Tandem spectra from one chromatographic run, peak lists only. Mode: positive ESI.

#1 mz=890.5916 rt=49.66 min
{258.136, 49.93}
{544.482, 17.03}
{602.552, 16.36}
{633.672, 100.00}
{789.529, 37.70}
{831.751, 21.37}
{832.676, 24.27}
{834.068, 24.57}
{855.710, 23.28}
{872.652, 88.23}

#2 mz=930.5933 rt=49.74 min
{286.992, 12.36}
{369.965, 15.52}
{371.141, 16.92}
{561.824, 12.65}
{647.273, 14.18}
{670.762, 38.92}
{733.241, 17.07}
{876.904, 15.77}
{912.751, 100.00}
{921.881, 13.53}

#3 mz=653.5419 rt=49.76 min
{145.050, 19.14}
{159.131, 16.26}
{191.025, 20.17}
{203.152, 19.03}
{265.187, 36.06}
{297.252, 17.60}
{315.243, 20.70}
{339.283, 47.31}
{371.360, 100.00}
{636.604, 22.46}

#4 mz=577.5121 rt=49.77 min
{95.085, 47.92}
{97.100, 22.90}
{109.100, 35.38}
{111.116, 11.27}
{121.100, 22.17}
{123.115, 19.46}
{135.115, 22.08}
{149.131, 11.61}
{265.250, 14.51}
{577.511, 100.00}

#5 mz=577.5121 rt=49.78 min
{135.117, 9.93}
{137.112, 11.89}
{219.149, 8.52}
{237.145, 33.47}
{239.229, 44.33}
{247.170, 30.46}
{265.187, 100.00}
{267.250, 14.79}
{321.235, 18.86}
{503.585, 20.97}

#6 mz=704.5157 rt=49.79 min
{184.004, 100.00}
{185.064, 13.88}
{186.062, 6.14}
{482.275, 3.74}
{497.798, 2.97}
{646.364, 5.32}
{664.621, 3.28}
{678.325, 2.90}
{686.869, 3.33}
{688.584, 4.95}

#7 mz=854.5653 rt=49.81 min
{183.956, 100.00}
{222.061, 41.33}
{574.308, 24.43}
{633.590, 31.57}
{647.653, 26.61}
{753.547, 73.68}
{794.623, 31.25}
{836.805, 90.58}
{837.562, 19.24}
{854.559, 40.21}

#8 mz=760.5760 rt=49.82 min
{183.991, 100.00}
{184.925, 2.38}
{441.285, 2.18}
{506.388, 3.73}
{522.455, 4.61}
{575.533, 55.62}
{619.516, 12.10}
{699.506, 2.48}
{701.696, 2.36}
{742.513, 8.91}

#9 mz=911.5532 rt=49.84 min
{283.030, 3.19}
{341.195, 10.25}
{367.195, 11.99}
{629.567, 2.70}
{649.598, 4.44}
{650.756, 6.23}
{651.550, 100.00}
{657.205, 2.78}
{669.505, 2.85}
{893.621, 2.58}

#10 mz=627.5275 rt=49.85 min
{93.069, 44.60}
{95.085, 68.90}
{97.100, 26.29}
{107.084, 39.18}
{109.100, 47.68}
{121.100, 58.11}
{135.115, 41.85}
{339.285, 100.00}
{341.301, 57.76}
{627.526, 73.54}

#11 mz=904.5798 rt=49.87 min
{339.305, 21.60}
{426.243, 25.03}
{489.543, 22.45}
{509.431, 17.59}
{513.554, 24.09}
{547.274, 18.13}
{653.454, 17.73}
{886.806, 100.00}
{887.710, 34.85}
{888.956, 27.55}

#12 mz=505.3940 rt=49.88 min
{310.911, 34.94}
{392.175, 31.91}
{417.036, 23.34}
{426.229, 26.27}
{429.275, 40.12}
{445.518, 33.44}
{457.518, 32.34}
{463.242, 26.87}
{470.252, 26.54}
{487.377, 100.00}

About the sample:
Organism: Homo sapiens
Acquired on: LTQ Orbitrap Velos
Method: lipidomics LC-MS/MS, positive mode, C18 column, LTQ Orbitrap Velos
Strain: Calu-3
Treatment: pandemic H1N1 influenza virus (Cal04)
Time: 36 h
Material: cultured lung cells, lipid extract
Extract: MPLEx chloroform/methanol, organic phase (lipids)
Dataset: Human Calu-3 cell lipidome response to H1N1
